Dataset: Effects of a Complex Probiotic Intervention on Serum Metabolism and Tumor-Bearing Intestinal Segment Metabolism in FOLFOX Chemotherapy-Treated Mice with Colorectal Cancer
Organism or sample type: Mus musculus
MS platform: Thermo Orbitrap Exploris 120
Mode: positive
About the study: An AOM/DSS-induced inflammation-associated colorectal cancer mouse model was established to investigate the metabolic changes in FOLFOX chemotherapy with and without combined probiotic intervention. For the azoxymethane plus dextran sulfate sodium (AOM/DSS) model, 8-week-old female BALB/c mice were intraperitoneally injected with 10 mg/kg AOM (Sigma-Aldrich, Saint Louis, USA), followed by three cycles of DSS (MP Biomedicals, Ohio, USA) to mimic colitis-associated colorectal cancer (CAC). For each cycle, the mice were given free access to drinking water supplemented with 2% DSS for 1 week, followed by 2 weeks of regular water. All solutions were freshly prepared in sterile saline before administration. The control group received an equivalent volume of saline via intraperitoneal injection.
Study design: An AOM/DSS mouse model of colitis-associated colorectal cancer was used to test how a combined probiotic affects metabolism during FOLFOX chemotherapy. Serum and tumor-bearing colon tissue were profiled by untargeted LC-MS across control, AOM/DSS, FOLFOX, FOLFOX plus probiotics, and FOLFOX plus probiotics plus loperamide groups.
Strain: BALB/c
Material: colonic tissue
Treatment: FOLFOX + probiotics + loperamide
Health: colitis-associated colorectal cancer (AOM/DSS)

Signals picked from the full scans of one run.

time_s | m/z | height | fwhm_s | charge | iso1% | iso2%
215 | 209.128 | 2.0e5 | 3 | - | - | -
215 | 216.134 | 1.9e5 | 10 | - | - | -
215 | 259.028 | 1.9e5 | 5 | - | - | -
215 | 153.102 | 1.8e5 | 7 | - | - | -
215 | 71.060 | 1.8e5 | 9 | - | - | -
215 | 199.006 | 1.7e5 | 7 | - | - | -
215 | 189.123 | 1.7e5 | 3 | - | - | -
216 | 83.060 | 2.5e6 | 15 | - | - | -
216 | 288.228 | 2.0e6 | 4 | 1 | 15 | -
216 | 244.075 | 1.5e6 | 3 | - | - | -
216 | 304.198 | 1.3e6 | 4 | 1 | 13 | -
216 | 261.101 | 1.3e6 | 3 | - | - | -
216 | 255.097 | 1.2e6 | 7 | - | - | -
216 | 283.083 | 1.2e6 | 3 | - | - | -
216 | 247.129 | 7.4e5 | 3 | - | - | -
216 | 745.420 | 4.1e5 | 3 | 1 | 37 | -
216 | 262.128 | 3.9e5 | 3 | - | - | -
216 | 299.057 | 3.4e5 | 3 | - | - | -
216 | 220.105 | 3.1e5 | 3 | - | - | -
216 | 123.055 | 2.9e5 | 7 | - | - | -
216 | 95.060 | 1.6e6 | 6 | 1 | 6 | -
216 | 231.170 | 6.3e5 | 3 | - | - | -
216 | 182.081 | 3.2e5 | 3 | - | - | -
216 | 174.112 | 3.1e5 | 3 | - | - | -
216 | 131.081 | 3.1e5 | 4 | - | - | -
217 | 202.071 | 5.2e5 | 3 | - | - | -
217 | 234.046 | 5.0e5 | 3 | - | - | -
217 | 212.064 | 4.0e5 | 3 | - | - | -
217 | 190.082 | 3.7e5 | 4 | - | - | -
217 | 317.193 | 2.7e5 | 7 | - | - | -
217 | 168.077 | 2.4e5 | 5 | - | - | -
218 | 170.092 | 1.0e6 | 7 | 1 | 9 | -
218 | 246.181 | 1.0e6 | 4 | 1 | 11 | -
218 | 259.140 | 9.9e5 | 4 | - | - | -
218 | 301.151 | 5.6e5 | 3 | - | - | -
218 | 147.114 | 5.1e5 | 3 | - | - | -
218 | 218.113 | 4.2e5 | 3 | - | - | -
218 | 190.107 | 3.6e5 | 3 | - | - | -
218 | 389.215 | 2.8e5 | 3 | - | - | -
218 | 330.188 | 2.7e5 | 5 | - | - | -
218 | 418.190 | 1.7e5 | 5 | - | - | -
218 | 171.088 | 1.6e6 | 5 | - | - | -
218 | 304.175 | 8.6e5 | 3 | - | - | -
218 | 202.166 | 7.0e5 | 8 | - | - | -
218 | 156.149 | 5.5e5 | 33 | - | - | -
218 | 260.027 | 4.7e5 | 3 | - | - | -
218 | 189.005 | 4.7e5 | 3 | - | - | -
218 | 233.113 | 4.0e5 | 3 | - | - | -
218 | 238.045 | 3.3e5 | 3 | - | - | -
218 | 172.133 | 3.2e5 | 4 | - | - | -
218 | 228.997 | 2.9e5 | 4 | - | - | -
218 | 114.077 | 2.3e5 | 7 | - | - | -
218 | 327.119 | 2.1e5 | 3 | - | - | -
218 | 360.202 | 2.0e5 | 5 | - | - | -
219 | 72.081 | 2.0e6 | 11 | - | - | -
219 | 107.967 | 8.1e5 | 13 | - | - | -
219 | 157.083 | 6.7e5 | 11 | - | - | -
219 | 174.149 | 3.4e5 | 3 | - | - | -
219 | 103.123 | 2.6e5 | 22 | - | - | -
219 | 188.082 | 2.5e5 | 13 | - | - | -
219 | 173.092 | 2.0e5 | 3 | - | - | -
220 | 132.102 | 2.8e6 | 3 | 1 | 8 | -
220 | 578.305 | 1.4e6 | 4 | 1 | 34 | -
220 | 184.979 | 8.7e5 | 3 | - | - | -
220 | 224.972 | 4.5e5 | 3 | - | - | -
220 | 184.133 | 4.0e5 | 4 | - | - | -
220 | 162.998 | 3.3e5 | 3 | - | - | -
220 | 442.277 | 3.1e5 | 11 | - | - | -
220 | 188.993 | 3.1e5 | 4 | - | - | -
220 | 353.030 | 2.0e5 | 3 | - | - | -
220 | 100.076 | 1.3e6 | 3 | - | - | -
220 | 260.160 | 7.7e5 | 3 | - | - | -
220 | 300.202 | 3.2e5 | 5 | - | - | -
220 | 301.162 | 2.6e5 | 7 | - | - | -
220 | 173.071 | 2.6e5 | 33 | - | - | -
220 | 612.299 | 2.3e5 | 2 | - | - | -
220 | 228.001 | 1.8e5 | 3 | - | - | -
220 | 114.091 | 1.7e5 | 11 | - | - | -
221 | 682.389 | 3.6e5 | 3 | - | - | -
221 | 330.221 | 1.9e5 | 5 | - | - | -
222 | 161.130 | 2.3e6 | 3 | - | - | -
222 | 448.143 | 1.3e6 | 3 | - | - | -
222 | 448.234 | 8.2e5 | 4 | - | - | -
222 | 434.128 | 7.6e5 | 3 | - | - | -
222 | 446.160 | 5.2e5 | 3 | - | - | -
222 | 407.117 | 5.0e5 | 3 | - | - | -
222 | 71.073 | 4.5e5 | 3 | - | - | -
222 | 384.078 | 3.9e5 | 3 | - | - | -
222 | 663.234 | 3.6e5 | 3 | - | - | -
222 | 198.974 | 3.2e5 | 3 | - | - | -
222 | 387.051 | 2.3e5 | 3 | - | - | -
222 | 86.098 | 2.2e5 | 3 | - | - | -
222 | 545.286 | 2.0e5 | 6 | - | - | -
222 | 226.211 | 1.8e5 | 29 | - | - | -
222 | 336.088 | 2.7e6 | 3 | 1 | 9 | -
222 | 184.073 | 2.5e6 | 4 | - | - | -
222 | 362.095 | 2.5e6 | 3 | - | - | -
222 | 523.199 | 2.0e6 | 3 | - | - | -
222 | 404.131 | 1.9e6 | 3 | - | - | -
222 | 262.103 | 1.9e6 | 3 | - | - | -
